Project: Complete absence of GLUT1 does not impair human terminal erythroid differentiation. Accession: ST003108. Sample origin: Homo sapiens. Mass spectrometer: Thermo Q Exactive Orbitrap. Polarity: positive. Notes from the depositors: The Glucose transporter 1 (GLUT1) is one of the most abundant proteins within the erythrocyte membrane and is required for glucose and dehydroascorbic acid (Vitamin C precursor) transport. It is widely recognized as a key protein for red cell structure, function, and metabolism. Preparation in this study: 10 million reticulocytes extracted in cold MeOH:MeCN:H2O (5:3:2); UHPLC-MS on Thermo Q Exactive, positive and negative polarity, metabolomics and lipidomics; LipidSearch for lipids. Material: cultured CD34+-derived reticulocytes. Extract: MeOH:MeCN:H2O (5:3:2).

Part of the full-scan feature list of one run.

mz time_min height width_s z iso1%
546.8222 0.59 5.7e5 1 - -
682.7972 0.59 5.7e5 1 - -
614.8098 0.59 5.6e5 1 - -
886.7589 0.59 5.2e5 1 - -
906.8244 0.59 4.2e5 1 - -
342.8602 0.59 4.1e5 1 - -
726.8230 0.59 2.8e5 1 - -
794.8104 0.59 2.7e5 1 - -
532.8466 0.59 2.6e5 1 - -
122.9247 0.60 1.2e7 2 1 1
258.8991 0.60 1.1e7 2 1 3
106.9510 0.60 6.2e6 2 1 1
174.9379 0.60 4.6e6 2 1 2
274.8729 0.60 3.1e6 2 - -
190.9118 0.60 2.1e6 2 - -
326.8863 0.60 1.2e6 2 - -
189.1596 0.60 8.2e5 3 - -
206.8858 0.60 4.7e5 2 - -
192.9099 0.60 3.2e5 2 - -
776.7931 0.60 3.1e5 1 1 33
436.8585 0.60 1.3e6 1 - -
255.9777 0.60 4.7e5 1 - -
271.9516 0.60 3.6e5 1 - -
232.8965 0.61 8.2e6 1 - -
216.9226 0.61 5.9e6 1 - -
248.8704 0.61 5.4e6 1 - -
351.0570 0.61 4.6e6 1 - -
234.8937 0.61 3.1e6 1 - -
367.0309 0.61 2.8e6 1 - -
250.8677 0.61 2.6e6 1 - -
264.8443 0.61 2.4e6 1 - -
419.0442 0.61 2.1e6 1 - -
218.9197 0.61 1.8e6 1 - -
435.0183 0.61 1.6e6 1 - -
120.0034 0.61 8.2e5 2 - -
123.5944 0.61 6.6e5 4 3 15
487.0316 0.61 6.2e5 2 - -
450.9923 0.61 6.1e5 1 - -
135.9772 0.61 5.2e5 2 - -
503.0054 0.61 4.7e5 1 - -
148.9353 0.61 2.8e5 1 - -
261.0877 0.61 5.4e7 2 1 8
299.0435 0.61 5.1e7 1 1 8
283.0695 0.61 3.1e7 1 1 7
112.8961 0.61 1.6e7 2 - -
315.0174 0.61 1.3e7 1 1 8
280.0918 0.61 1.0e7 1 - -
96.9223 0.61 9.5e6 2 - -
296.0658 0.61 6.9e6 1 - -
114.8931 0.61 4.9e6 2 - -
98.9193 0.61 2.7e6 2 - -
357.0021 0.61 2.3e6 2 1 8
222.8678 0.61 2.0e6 1 - -
543.1502 0.61 1.6e6 1 - -
238.8417 0.61 1.4e6 1 - -
224.8648 0.61 1.3e6 1 - -
206.8939 0.61 1.1e6 1 - -
372.9761 0.61 8.9e5 2 - -
116.8911 0.61 8.6e5 2 - -
208.8909 0.61 8.1e5 1 - -
216.0842 0.61 7.1e5 1 - -
122.0715 0.61 7.0e5 2 - -
134.0189 0.61 5.9e5 2 - -
265.1115 0.61 5.9e5 1 - -
560.1270 0.61 4.8e5 1 - -
232.0581 0.61 4.2e5 1 - -
188.1757 0.61 4.1e5 2 - -
150.0138 0.61 3.4e5 3 - -
225.0344 0.61 3.2e5 2 - -
177.0246 0.61 3.2e5 2 - -
140.0681 0.61 3.1e5 2 - -
149.9928 0.61 2.8e5 2 - -
239.1058 0.62 8.7e7 2 1 8
277.0616 0.62 5.4e7 2 1 8
80.9486 0.62 7.8e6 3 - -
90.0556 0.62 6.0e6 2 1 3
341.0283 0.62 2.6e6 2 1 7
82.9456 0.62 2.6e6 3 - -
169.0583 0.62 2.2e6 2 1 5
191.0402 0.62 2.0e6 2 1 6
499.1863 0.62 2.0e6 2 1 16
207.0142 0.62 1.6e6 2 - -
414.9606 0.62 1.2e6 2 - -
398.9871 0.62 1.1e6 2 1 13
416.9577 0.62 1.0e6 2 - -
521.1684 0.62 1.0e6 1 1 16
179.1284 0.62 8.1e5 2 2 23
474.9164 0.62 8.1e5 2 - -
76.0401 0.62 8.0e5 2 - -
156.0768 0.62 7.3e5 4 - -
472.9193 0.62 7.1e5 2 - -
430.9347 0.62 6.5e5 2 - -
240.1043 0.62 5.8e5 2 - -
458.9424 0.62 5.4e5 2 - -
456.9456 0.62 5.3e5 2 - -
151.0478 0.62 5.0e5 3 - -
246.1811 0.62 5.0e5 3 - -
432.9318 0.62 4.8e5 2 - -
490.8904 0.62 4.4e5 2 - -
537.1421 0.62 4.3e5 2 - -
532.8751 0.62 4.1e5 1 - -
255.1007 0.62 4.0e5 2 - -
374.9733 0.62 3.9e5 2 - -
392.9786 0.62 3.3e5 2 - -
152.0318 0.62 3.2e5 2 - -
488.8932 0.62 3.2e5 2 - -
194.1023 0.62 3.2e5 2 - -
601.1087 0.62 3.2e5 1 - -
176.0917 0.62 3.1e5 2 - -
548.8488 0.62 3.1e5 1 - -
530.8779 0.62 3.0e5 1 - -
222.9881 0.62 2.9e5 2 - -
155.0427 0.62 2.8e5 2 - -
460.9393 0.62 2.7e5 1 - -
516.9009 0.62 2.6e5 1 - -
617.0821 0.62 2.6e5 2 - -
178.0086 0.62 2.5e5 4 - -
104.1074 0.62 1.3e7 2 1 5
130.0500 0.62 5.8e6 2 1 5
147.0764 0.62 5.4e6 2 1 5
219.0265 0.62 3.4e6 3 1 7
477.2044 0.62 3.1e6 2 1 17
258.1100 0.62 2.7e6 3 1 8
185.0323 0.62 2.5e6 2 - -
148.0604 0.62 1.7e6 2 1 6
74.0973 0.62 9.8e5 2 - -
120.0658 0.62 9.7e5 2 - -
272.7945 0.62 9.0e5 2 - -
515.1604 0.62 8.9e5 2 1 20
256.8205 0.62 8.7e5 2 - -
357.2492 0.62 8.2e5 2 1 19
270.7973 0.62 7.8e5 2 - -
196.8650 0.62 7.1e5 2 - -
288.7684 0.62 7.0e5 2 - -
198.8620 0.62 6.8e5 3 - -
184.0733 0.62 6.7e5 1 - -
254.8234 0.62 6.6e5 2 - -
138.9064 0.62 6.6e5 3 - -
84.0451 0.62 5.9e5 2 - -
298.1541 0.62 5.7e5 1 - -
214.8360 0.62 5.6e5 3 - -
377.0048 0.62 5.3e5 2 - -
212.8389 0.62 5.3e5 3 - -
286.7713 0.62 5.2e5 2 - -
102.0555 0.62 5.0e5 2 - -
134.0448 0.62 4.4e5 4 - -
140.9035 0.62 4.3e5 3 - -
274.7916 0.62 4.2e5 2 - -
404.6856 0.62 4.0e5 2 - -
290.7656 0.62 4.0e5 2 - -
170.8543 0.62 4.0e5 3 - -
258.8176 0.62 3.8e5 2 - -
330.7530 0.62 3.8e5 2 - -
388.7116 0.62 3.8e5 2 - -
590.8335 0.62 3.7e5 1 - -
164.0293 0.62 3.5e5 3 - -
379.0018 0.62 3.3e5 2 - -
406.6827 0.62 3.2e5 2 - -
390.7087 0.62 3.2e5 2 - -
293.0564 0.62 3.1e5 1 - -
106.0503 0.62 3.1e5 2 - -
394.9760 0.62 3.0e5 1 - -
180.0033 0.62 2.9e5 2 - -
403.0284 0.62 2.9e5 5 - -
172.8515 0.62 2.8e5 3 - -
314.7789 0.62 2.7e5 2 - -
230.8099 0.62 2.7e5 2 - -
420.6593 0.62 2.6e5 1 - -
606.8077 0.62 2.6e5 2 - -
462.6438 0.62 2.6e5 1 - -
446.6701 0.62 2.6e5 1 - -
156.8775 0.62 2.5e5 2 - -
133.0609 0.62 2.5e5 2 - -
203.0525 0.63 1.1e7 3 1 7
162.1124 0.63 7.4e6 2 1 8
150.1125 0.63 5.8e5 2 - -
205.0682 0.63 5.4e5 2 - -
192.0242 0.63 3.9e5 3 - -
304.7423 0.63 3.3e5 2 - -
154.8804 0.63 3.3e5 3 - -
369.2493 0.63 3.3e5 2 - -
170.0423 0.63 2.8e5 3 - -
129.0660 0.64 6.7e6 2 1 5
118.0865 0.64 6.4e6 3 1 3
166.1073 0.64 5.1e5 2 - -
191.1025 0.64 2.7e5 2 - -
132.0767 0.64 1.8e7 2 1 5
83.0611 0.64 4.2e5 4 - -
170.0325 0.64 2.9e5 2 - -
146.1175 0.65 9.4e6 1 1 7
116.0709 0.65 7.6e6 2 1 6
206.1519 0.65 2.8e6 2 2 26
164.9300 0.65 1.8e6 9 - -
180.9038 0.65 1.8e6 9 - -
370.1751 0.65 1.5e6 2 1 13
242.6418 0.65 8.4e5 2 2 20
367.1643 0.65 7.5e5 2 1 14
484.2762 0.65 6.3e5 2 1 27
70.0660 0.65 5.7e5 2 - -
332.5615 0.65 5.3e5 2 2 25
148.1331 0.65 4.6e5 1 - -
238.8624 0.65 4.0e5 7 - -
222.8885 0.65 3.4e5 7 - -
664.1156 0.65 3.3e5 2 1 27
419.0022 0.65 2.6e5 5 - -
296.8209 0.65 2.5e5 6 - -
348.0700 0.65 2.2e6 2 1 10
196.8778 0.65 7.5e5 8 - -
370.0520 0.65 6.7e5 2 1 10
354.1690 0.65 6.1e5 2 1 14
244.0790 0.65 5.1e5 2 - -
205.1185 0.65 4.9e5 2 - -
260.0529 0.65 4.2e5 2 - -
392.0338 0.65 2.8e5 1 - -
160.1331 0.66 5.8e5 1 - -
224.1279 0.66 3.9e5 2 - -
159.0627 0.66 2.7e5 2 - -
204.1229 0.67 2.2e7 1 1 10
308.0906 0.67 1.8e7 1 1 11
241.1544 0.67 1.8e7 1 1 13
229.1545 0.67 1.1e7 1 1 12
98.9846 0.67 8.7e6 5 - -
330.0726 0.67 5.9e6 1 1 11
202.1800 0.67 5.4e6 1 1 11
112.1124 0.67 3.3e6 1 - -
102.1282 0.67 2.9e6 1 1 6
346.0466 0.67 2.5e6 1 - -
307.0829 0.67 2.4e6 1 2 22
352.0545 0.67 1.9e6 1 1 10
243.1827 0.67 1.3e6 1 2 28
384.7714 0.67 1.3e6 1 2 44
368.0285 0.67 1.2e6 1 - -
374.0365 0.67 9.2e5 1 - -
222.0847 0.67 8.8e5 1 - -
390.0103 0.67 8.2e5 1 1 12
256.8501 0.67 7.5e5 1 - -
79.0220 0.67 7.2e5 4 - -
179.0484 0.67 6.5e5 1 - -
485.3579 0.67 6.2e5 1 - -
238.0586 0.67 5.7e5 2 1 9
183.0764 0.67 5.6e5 1 - -
158.1539 0.67 5.5e5 1 - -
322.0765 0.67 4.7e5 1 - -
192.1593 0.67 4.5e5 1 - -
366.1326 0.67 4.1e5 1 - -
613.1586 0.67 3.9e5 1 - -
194.1175 0.67 3.8e5 1 - -
213.1232 0.67 3.6e5 1 - -
274.0918 0.67 3.5e5 1 - -
215.1389 0.67 3.5e5 1 - -
178.1225 0.67 3.4e5 1 - -
314.0841 0.67 3.2e5 1 - -
236.9980 0.67 2.9e5 3 - -
222.1123 0.67 2.9e5 2 - -
405.9841 0.67 2.9e5 1 - -
546.1893 0.67 2.6e5 1 - -
200.1028 0.67 2.6e5 1 - -
72.0816 0.67 2.5e5 1 - -
142.9481 0.68 1.5e6 9 - -
218.1386 0.68 5.2e5 2 - -
158.9220 0.68 4.9e5 7 - -
302.1959 0.68 3.4e5 2 - -
113.0713 0.71 3.5e5 7 - -
262.9066 0.72 2.6e5 6 - -
74.0609 0.74 3.9e5 11 - -
141.1134 0.77 2.5e6 10 - -
123.0555 0.77 5.9e5 11 1 7
308.0906 0.79 7.9e6 4 1 11
307.0829 0.79 1.1e6 3 2 21
183.0764 0.79 4.1e5 4 1 10
179.0484 0.79 2.8e5 4 1 6
202.1800 0.80 3.7e5 3 1 13
215.0161 0.81 1.2e6 6 1 7
424.1015 0.81 2.8e5 5 1 14
241.1545 0.83 1.5e6 13 1 13
182.0812 0.83 3.8e5 6 - -
344.0907 0.83 3.7e5 5 1 14
360.0324 0.83 3.2e5 8 1 13
131.9299 0.83 2.8e5 26 - -
98.9847 0.84 1.0e6 8 - -
118.0866 0.86 1.5e6 38 - -
322.0766 0.89 2.9e6 12 1 13
344.0585 0.89 1.0e6 12 1 12
304.0660 0.89 5.0e5 12 1 14
366.1327 0.89 3.7e5 7 - -
132.1020 0.91 5.2e5 12 1 7
86.0972 0.91 2.9e5 10 1 6
140.0818 0.95 3.7e5 37 - -
113.9640 0.96 7.3e5 8 - -
87.0811 0.99 7.6e5 24 - -
98.5125 1.05 7.5e5 29 - -
113.9640 1.09 8.7e5 10 - -
141.1133 1.21 2.8e6 29 - -
113.9640 1.21 8.6e5 10 - -
87.0811 1.29 8.1e5 10 - -
87.0048 1.29 2.7e5 30 - -
158.9614 1.30 4.7e5 36 - -
87.0048 1.34 2.5e5 9 - -
113.9641 1.36 8.4e5 9 - -
141.9586 1.36 7.8e5 52 1 3
87.0812 1.36 7.6e5 9 - -
380.1483 1.36 2.9e5 16 1 15
158.0029 1.36 2.6e5 39 - -
139.9822 1.43 2.9e5 31 - -
141.1133 1.46 2.6e6 25 1 7
87.0811 1.53 7.4e5 14 - -
118.0865 1.57 1.5e6 14 - -
139.9821 1.57 2.9e5 12 - -
222.1124 1.60 2.7e5 26 1 13
428.0364 1.60 2.7e5 50 1 11
158.9613 1.62 5.2e5 14 1 3
322.0766 1.64 8.2e5 3 1 12
194.1175 1.65 4.0e5 2 - -
87.0048 1.65 2.6e5 16 - -
220.1179 1.67 2.3e6 2 1 10
243.1828 1.67 2.3e6 2 2 27
203.2230 1.67 1.8e6 3 1 11
195.1226 1.67 1.0e6 2 1 8
217.1046 1.67 5.6e5 2 1 9
242.0997 1.67 4.7e5 2 - -
129.1388 1.67 3.5e5 3 1 7
178.1226 1.67 3.2e5 2 - -
485.3581 1.67 3.2e5 2 1 30
302.1959 1.67 2.8e6 2 1 16
256.8503 1.67 2.1e6 2 3 49
384.7717 1.67 1.2e6 2 2 44
263.6841 1.67 6.6e5 1 2 24
263.9349 1.67 4.1e5 1 - -
242.1749 1.67 3.4e5 1 - -
351.2429 1.67 2.7e5 1 3 75
116.0710 1.67 2.5e5 5 - -
293.1906 1.68 3.4e6 2 2 36
279.6859 1.68 2.2e6 1 2 33
290.1889 1.68 1.4e6 1 3 49
585.3741 1.68 8.8e5 2 1 34
434.7798 1.68 4.7e5 1 2 45
318.1658 1.68 4.3e5 1 - -
394.1640 1.68 2.5e5 1 - -
239.1487 1.69 8.3e6 1 1 11
261.1309 1.69 1.4e6 1 - -
284.2065 1.69 8.8e5 1 - -
441.7876 1.69 5.9e5 1 - -
133.0860 1.69 4.7e5 2 - -
247.1288 1.69 4.7e5 2 - -
223.4875 1.69 4.7e5 2 3 38
304.1500 1.69 3.7e5 1 - -
292.1919 1.69 3.5e5 1 2 31
323.5276 1.69 3.2e5 1 - -
292.4427 1.69 2.6e5 1 - -
188.0705 1.69 3.3e6 1 1 12
261.1443 1.69 2.0e6 2 1 11
294.8608 1.69 1.8e6 2 3 52
205.0972 1.69 1.7e6 1 1 13
113.9640 1.69 1.1e6 16 1 2
256.1753 1.69 8.4e5 1 - -
89.5075 1.69 6.6e5 4 - -
271.8453 1.69 3.2e5 2 3 46
402.2121 1.69 3.0e5 1 - -
283.1750 1.70 2.4e6 1 1 12
300.2006 1.70 2.1e6 2 1 11
305.1570 1.70 3.5e5 1 - -
714.7261 1.71 9.0e5 1 - -
714.6426 1.71 8.5e5 1 - -
714.5596 1.71 7.9e5 1 3 69
344.2279 1.71 7.3e5 1 - -
659.8247 1.71 5.6e5 1 - -
714.4760 1.71 5.5e5 1 3 147
659.7479 1.71 4.9e5 1 - -
659.6708 1.71 4.6e5 1 - -
659.9015 1.71 4.3e5 1 - -
714.9763 1.71 3.2e5 1 - -
327.2013 1.71 2.8e5 1 - -
659.9785 1.71 2.8e5 1 - -
388.2540 1.72 4.0e5 1 - -
83.0611 1.72 3.5e5 6 - -
130.1593 1.72 1.5e6 2 1 9
98.5126 1.72 1.1e6 29 - -
114.0919 1.73 3.6e5 1 - -
285.0849 1.73 2.6e5 1 - -
241.2039 1.74 1.2e6 1 2 34
263.1029 1.74 8.8e5 2 1 14
212.1185 1.75 4.2e5 1 - -
282.1912 1.77 4.0e5 2 - -
113.0966 1.77 2.9e5 2 - -
361.1392 1.78 6.9e5 2 1 20
73.0657 1.78 4.6e5 3 - -
218.2116 1.78 3.1e5 2 - -
355.0632 1.78 1.7e6 2 1 21
342.2637 1.78 1.3e6 2 1 21
113.9641 1.79 1.0e6 10 1 3
212.0916 1.79 3.7e5 1 - -
247.1074 1.79 4.4e7 1 1 14
269.0893 1.79 1.2e7 1 1 14
201.1020 1.79 1.0e7 1 1 14
188.0704 1.79 7.0e6 1 1 12
229.0970 1.79 6.1e6 1 1 15
205.0971 1.79 4.8e6 1 1 12
159.0916 1.79 4.4e6 1 1 10
309.1263 1.79 3.9e6 1 1 16
130.0652 1.79 3.5e6 1 1 9
